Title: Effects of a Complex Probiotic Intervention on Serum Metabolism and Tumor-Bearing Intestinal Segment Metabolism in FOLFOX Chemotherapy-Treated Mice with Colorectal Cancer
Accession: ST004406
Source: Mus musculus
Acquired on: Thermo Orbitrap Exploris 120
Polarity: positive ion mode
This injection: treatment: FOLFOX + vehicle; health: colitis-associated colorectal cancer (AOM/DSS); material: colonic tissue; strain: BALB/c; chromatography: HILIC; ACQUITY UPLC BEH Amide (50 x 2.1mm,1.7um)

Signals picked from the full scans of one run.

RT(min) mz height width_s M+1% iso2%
0.56 153.066 1.7e6 3 - -
0.56 848.655 1.5e6 3 - -
0.56 804.591 1.3e6 3 - -
0.56 850.669 1.1e6 2 - -
0.56 846.638 1.0e6 3 - -
0.56 842.603 7.8e5 3 - -
0.56 102.055 7.2e5 3 - -
0.56 117.102 4.9e5 2 - -
0.56 87.176 4.7e5 3 - -
0.57 88.290 2.2e6 3 - -
0.57 87.064 2.1e6 3 - -
0.57 92.845 2.1e6 3 - -
0.57 824.613 2.0e6 3 40 -
0.57 764.559 1.9e6 3 51 -
0.57 92.510 1.6e6 3 - -
0.57 85.287 1.5e6 3 - -
0.57 520.332 1.3e6 3 - -
0.57 872.555 1.1e6 3 57 -
0.57 88.401 1.1e6 3 - -
0.57 408.362 9.5e5 3 - -
0.57 762.543 8.6e5 5 - -
0.57 92.958 8.5e5 3 - -
0.57 800.550 7.3e5 10 - -
0.57 92.621 7.3e5 3 - -
0.57 221.113 7.1e5 3 - -
0.57 83.506 4.8e5 4 - -
0.57 199.001 3.8e5 11 - -
0.58 380.330 3.1e6 3 - -
0.58 89.955 2.5e6 3 - -
0.58 89.731 2.2e6 3 - -
0.58 846.538 1.9e6 3 46 -
0.58 90.290 1.7e6 3 - -
0.58 820.581 1.4e6 3 - -
0.58 844.524 1.3e6 5 62 -
0.58 83.394 1.0e6 4 - -
0.58 83.170 8.3e5 4 - -
0.58 746.511 7.4e5 6 47 -
0.58 85.399 7.4e5 4 - -
0.58 823.601 5.9e5 5 - -
0.58 83.618 5.5e5 4 - -
0.58 564.357 4.3e5 7 - -
0.58 83.282 4.0e5 4 - -
0.59 828.550 2.4e6 3 43 -
0.59 772.621 2.3e6 5 40 -
0.59 738.542 1.4e6 5 49 -
0.59 240.269 9.9e5 3 - -
0.59 800.612 8.7e5 5 55 -
0.59 80.503 8.0e5 6 - -
0.59 83.083 6.4e5 3 - -
0.59 195.644 4.7e5 6 - -
0.59 80.615 3.5e5 6 - -
0.60 318.315 2.3e6 5 29 -
0.60 1085.861 1.9e6 3 78 -
0.60 1113.893 1.8e6 3 76 -
0.60 184.073 9.5e5 12 - -
0.60 722.512 8.0e5 5 - -
0.60 740.558 5.8e5 8 - -
0.60 741.561 5.4e5 5 - -
0.60 134.095 5.3e5 5 - -
0.60 82.509 3.3e5 5 - -
0.61 822.537 2.1e6 5 39 -
0.61 824.553 1.7e6 7 62 -
0.61 1061.862 1.6e6 3 77 98
0.61 76.075 1.5e6 3 - -
0.61 1089.888 1.5e6 3 - -
0.61 134.098 8.8e5 4 - -
0.61 670.588 7.3e5 4 - -
0.61 87.624 6.9e5 9 - -
0.61 76.074 4.7e5 5 - -
0.61 82.733 4.4e5 8 - -
0.61 86.728 3.6e5 9 - -
0.62 87.512 2.5e6 8 - -
0.62 790.535 2.2e6 7 64 -
0.62 87.288 2.0e6 7 - -
0.62 338.260 1.5e6 5 - -
0.62 290.284 1.1e6 3 - -
0.62 340.258 6.5e5 3 - -
0.62 82.957 6.4e5 9 - -
0.62 778.535 5.1e5 7 - -
0.62 714.543 3.6e5 9 - -
0.62 87.736 3.3e5 6 - -
0.62 114.060 3.1e5 3 - -
0.63 798.538 3.1e6 7 51 -
0.63 774.598 3.0e6 9 46 -
0.63 276.269 2.5e6 4 - -
0.63 754.534 2.4e6 8 42 -
0.63 728.558 1.9e6 10 53 -
0.63 346.309 1.6e6 4 - -
0.63 716.558 1.4e6 7 33 -
0.63 284.331 1.2e6 3 - -
0.63 701.528 8.4e5 9 - -
0.63 788.521 7.2e5 7 - -
0.63 302.283 6.5e5 3 - -
0.63 189.644 4.4e5 7 - -
0.63 771.511 3.6e5 7 - -
0.65 368.352 2.3e6 5 26 -
0.65 703.542 8.8e5 7 - -
0.65 791.621 6.2e5 8 - -
0.65 370.367 5.3e5 5 - -
0.65 85.395 3.7e5 10 - -
